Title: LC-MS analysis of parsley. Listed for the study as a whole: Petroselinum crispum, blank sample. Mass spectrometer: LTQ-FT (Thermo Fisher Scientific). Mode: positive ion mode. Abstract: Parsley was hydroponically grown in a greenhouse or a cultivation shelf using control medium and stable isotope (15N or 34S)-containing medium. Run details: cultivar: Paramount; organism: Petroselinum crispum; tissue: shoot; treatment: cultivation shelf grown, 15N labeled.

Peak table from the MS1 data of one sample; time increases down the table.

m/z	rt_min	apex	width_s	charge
302.045	27.60	3.7e4	30	-
637.290	27.60	3.0e4	18	-
753.347	27.66	6.8e4	26	-
607.281	27.66	3.8e4	13	-
505.249	27.66	2.7e4	27	-
615.170	27.77	7.5e4	48	1
408.071	27.77	6.2e4	48	-
754.363	27.77	3.4e4	12	-
561.199	27.77	2.6e4	16	-
747.085	27.77	2.5e4	33	-
619.244	27.81	1.9e5	12	1
913.345	27.81	1.5e5	12	-
559.194	27.81	1.4e5	19	2
736.272	27.81	1.3e5	12	2
709.314	27.81	1.2e5	16	-
527.105	27.81	1.2e5	48	1
265.091	27.81	1.2e5	19	-
427.145	27.81	8.1e4	12	-
526.097	27.81	6.3e4	48	-
1080.493	27.81	6.3e4	9	-
841.354	27.81	5.8e4	16	-
401.221	27.81	4.9e4	19	-
763.228	27.81	4.2e4	16	-
409.078	27.81	4.0e4	44	-
751.285	27.81	4.0e4	22	-
296.106	27.81	3.5e4	16	-
728.788	27.81	3.1e4	12	-
721.296	27.81	3.0e4	12	-
828.333	27.86	8.1e4	15	-
495.110	27.86	5.8e4	15	-
457.157	27.86	4.5e4	12	-
399.186	27.86	4.1e4	25	-
864.222	27.86	3.8e4	12	-
666.281	27.92	1.4e5	15	1
623.231	27.92	9.8e4	15	-
312.128	27.92	3.4e4	12	-
402.233	27.97	9.2e4	13	-
624.307	27.97	4.0e4	32	-
453.137	27.97	3.5e4	13	-
432.206	27.97	3.5e4	9	-
